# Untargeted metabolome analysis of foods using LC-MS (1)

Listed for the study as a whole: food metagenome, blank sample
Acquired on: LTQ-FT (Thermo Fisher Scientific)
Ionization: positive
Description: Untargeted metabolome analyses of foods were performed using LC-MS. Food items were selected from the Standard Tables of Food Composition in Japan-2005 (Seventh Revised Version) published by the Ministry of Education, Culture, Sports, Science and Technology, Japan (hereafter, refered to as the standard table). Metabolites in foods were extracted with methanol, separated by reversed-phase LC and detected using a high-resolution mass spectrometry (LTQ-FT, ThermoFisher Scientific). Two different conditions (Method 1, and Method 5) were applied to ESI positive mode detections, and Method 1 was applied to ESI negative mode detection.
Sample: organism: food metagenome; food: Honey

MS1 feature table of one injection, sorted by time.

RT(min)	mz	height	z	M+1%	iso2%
35.17	405.151	3.6e4	-	-	-
35.17	595.221	3.1e4	-	-	-
35.17	487.166	1.3e4	-	-	-
35.17	327.118	9.8e3	-	-	-
35.23	329.112	6.2e4	-	-	-
35.23	295.129	3.8e4	-	-	-
35.23	679.310	1.6e4	-	-	-
35.23	196.097	1.2e4	-	-	-
35.29	352.102	4.0e4	1	25	-
35.29	522.265	3.8e4	-	-	-
35.29	1124.104	1.5e4	-	-	-
35.29	675.754	1.3e4	-	-	-
35.37	414.045	4.9e4	-	-	-
35.37	509.177	3.9e4	-	-	-
35.37	513.254	2.4e4	-	-	-
35.37	287.222	9.3e3	-	-	-
35.37	325.209	8.0e3	-	-	-
35.37	247.081	7.2e3	-	-	-
35.44	429.164	6.6e4	1	24	-
35.44	881.815	5.2e4	-	-	-
35.44	431.181	4.7e4	-	-	-
35.44	317.123	1.8e4	-	-	-
35.44	371.168	1.5e4	-	-	-
35.44	613.685	1.0e4	-	-	-
35.44	277.092	6.6e3	-	-	-
35.52	882.092	4.3e4	-	-	-
35.52	366.212	2.5e4	-	-	-
35.52	612.645	2.0e4	-	-	-
35.52	511.195	1.6e4	-	-	-
35.52	352.160	1.1e4	-	-	-
35.52	298.061	9.7e3	-	-	-
35.52	265.092	8.6e3	-	-	-
35.59	259.107	6.7e4	-	-	-
35.59	881.956	6.1e4	-	-	-
35.59	858.663	3.2e4	-	-	-
35.59	506.187	2.5e4	-	-	-
35.59	465.243	1.9e4	-	-	-
35.66	347.123	3.5e4	-	-	-
35.66	527.188	2.6e4	-	-	-
35.66	449.191	1.9e4	-	-	-
35.66	198.097	8.1e3	-	-	-
35.72	205.143	4.7e4	-	-	-
35.72	223.081	6.8e3	-	-	-
35.79	407.237	3.1e4	-	-	-
35.79	378.117	2.6e4	-	-	-
35.79	677.019	1.7e4	-	-	-
35.79	396.257	6.1e3	-	-	-
35.91	348.129	1.2e4	-	-	-
35.97	846.059	1.4e4	-	-	-
36.03	1120.623	1.8e4	-	-	-
36.07	694.217	1.9e4	-	-	-
36.07	615.783	1.9e4	-	-	-
36.11	570.220	1.9e4	-	-	-
36.11	481.133	1.4e4	-	-	-
36.16	843.092	3.4e4	-	-	-
36.16	847.061	1.8e4	-	-	-
36.16	162.054	1.4e4	-	-	-
36.21	612.644	3.2e4	-	-	-
36.21	750.201	2.9e4	-	-	-
36.21	962.240	2.9e4	-	-	-
36.21	747.085	2.7e4	-	-	-
36.21	516.972	2.4e4	-	-	-
36.21	561.194	2.3e4	-	-	-
36.21	987.257	2.0e4	-	-	-
36.21	822.873	1.8e4	-	-	-
36.21	560.759	1.5e4	-	-	-
36.25	964.824	3.2e4	-	-	-
36.25	562.950	3.0e4	-	-	-
36.25	519.209	2.6e4	-	-	-
36.25	987.451	2.3e4	-	-	-
36.25	517.715	2.3e4	-	-	-
36.25	610.564	2.0e4	-	-	-
36.25	563.831	1.9e4	-	-	-
36.32	954.634	3.8e4	-	-	-
36.32	869.069	2.0e4	-	-	-
36.32	1042.290	1.5e4	-	-	-
36.32	525.214	8.8e3	-	-	-
36.38	205.143	5.7e4	-	-	-
36.38	922.223	3.6e4	-	-	-
36.38	868.902	3.4e4	-	-	-
36.38	868.733	3.1e4	-	-	-
36.38	768.686	3.0e4	-	-	-
36.38	841.387	3.0e4	3	97	-
36.38	796.028	2.9e4	-	-	-
36.38	954.830	2.9e4	-	-	-
36.38	438.117	2.4e4	-	-	-
36.38	955.038	2.4e4	-	-	-
36.38	841.555	2.4e4	3	107	-
36.38	955.245	1.7e4	-	-	-
36.38	915.066	1.5e4	-	-	-
36.44	768.851	2.8e4	-	-	-
36.44	516.231	1.9e4	-	-	-
36.49	465.222	3.3e4	-	-	-
36.49	352.101	1.5e4	-	-	-
36.55	368.227	5.8e4	-	-	-
36.55	303.191	3.8e4	-	-	-
36.55	814.382	1.9e4	3	105	-
36.55	544.262	1.6e4	-	-	-
36.55	613.686	1.3e4	-	-	-
36.60	389.156	4.1e4	-	-	-
36.60	343.222	3.1e4	-	-	-
36.60	247.107	2.3e4	-	-	-
36.60	333.191	2.2e4	-	-	-
36.60	959.673	1.9e4	-	-	-
36.60	425.192	1.4e4	-	-	-
36.60	463.175	9.7e3	-	-	-
36.71	319.138	6.1e4	-	-	-
36.71	517.716	1.8e4	-	-	-
36.71	437.213	1.4e4	-	-	-
36.75	597.227	5.0e4	-	-	-
36.75	560.321	1.7e4	-	-	-
36.75	743.287	1.4e4	-	-	-
36.75	481.190	1.4e4	-	-	-
36.81	641.253	3.7e4	-	-	-
36.81	603.202	1.8e4	-	-	-
36.85	146.060	3.6e4	-	-	-
36.85	967.415	1.9e4	-	-	-
36.85	215.081	1.3e4	-	-	-
36.90	355.102	7.2e4	1	20	-
36.90	322.165	1.2e4	-	-	-
36.90	427.218	9.4e3	-	-	-
37.00	595.168	4.3e4	-	-	-
37.00	222.170	4.0e4	-	-	-
37.00	407.238	3.1e4	-	-	-
37.00	205.143	2.1e4	-	-	-
37.00	1120.618	1.5e4	-	-	-
37.00	706.302	9.1e3	-	-	-
37.00	277.091	7.8e3	-	-	-
37.04	429.164	1.5e4	-	-	-
37.04	352.159	1.5e4	-	-	-
37.09	319.186	3.5e4	-	-	-
37.09	420.185	1.4e4	-	-	-
37.09	705.308	1.2e4	-	-	-
37.15	669.258	6.3e4	-	-	-
37.15	414.045	6.0e4	-	-	-
37.15	403.196	3.1e4	-	-	-
37.15	529.247	1.2e4	-	-	-
37.15	343.123	9.8e3	-	-	-
37.20	450.197	4.1e4	-	-	-
37.20	385.092	3.2e4	-	-	-
37.20	709.270	1.0e4	-	-	-
37.25	305.159	2.2e4	-	-	-
37.25	748.644	1.5e4	-	-	-
37.25	620.293	1.4e4	-	-	-
37.25	384.148	5.1e3	-	-	-
37.31	551.223	5.1e4	1	19	-
37.31	864.295	3.7e4	-	-	-
37.31	735.331	2.8e4	-	-	-
37.31	565.276	2.3e4	-	-	-
37.31	431.180	2.0e4	-	-	-
37.31	575.223	1.8e4	-	-	-
37.31	347.123	1.5e4	-	-	-
37.31	973.333	8.4e3	-	-	-
37.37	559.212	4.2e4	-	-	-
37.37	258.123	3.5e4	-	-	-
37.37	467.191	2.9e4	-	-	-
37.37	531.268	1.5e4	-	-	-
37.37	516.969	1.4e4	-	-	-
37.37	145.049	6.9e3	-	-	-
37.41	607.372	3.1e4	-	-	-
37.41	537.244	2.8e4	-	-	-
37.41	964.819	2.7e4	-	-	-
37.41	721.264	2.4e4	-	-	-
37.41	614.738	2.2e4	-	-	-
37.41	745.337	1.9e4	-	-	-
37.45	583.285	6.6e4	1	35	-
37.45	619.289	3.6e4	-	-	-
37.45	755.299	2.8e4	-	-	-
37.45	283.117	1.9e4	-	-	-
37.45	505.187	8.7e3	-	-	-
37.49	605.270	7.4e4	1	36	-
37.49	560.221	3.9e4	-	-	-
37.49	362.195	3.8e4	-	-	-
37.49	652.252	2.8e4	-	-	-
37.49	359.132	1.3e4	-	-	-
37.49	375.103	1.1e4	-	-	-
37.49	846.076	1.0e4	-	-	-
37.56	324.219	3.6e4	-	-	-
37.56	381.175	1.3e4	-	-	-
37.56	327.145	1.1e4	-	-	-
37.56	403.160	1.0e4	-	-	-
37.61	363.164	6.1e4	-	-	-
37.61	300.107	3.2e4	-	-	-
37.61	403.197	2.7e4	-	-	-
37.61	411.161	1.9e4	-	-	-
37.61	493.184	1.3e4	-	-	-
37.61	511.237	1.1e4	-	-	-
37.61	687.273	9.4e3	-	-	-
37.68	847.213	4.4e4	-	-	-
37.68	406.206	3.3e4	-	-	-
37.68	1017.061	3.0e4	-	-	-
37.68	373.183	2.9e4	-	-	-
37.68	820.033	2.8e4	3	189	-
37.68	847.550	2.7e4	-	-	-
37.68	470.228	1.4e4	-	-	-
37.75	1016.662	5.8e4	-	-	-
37.75	820.205	5.1e4	3	89	-
37.75	1016.468	3.8e4	-	-	-
37.75	847.382	3.7e4	-	-	-
37.75	670.262	2.1e4	-	-	-
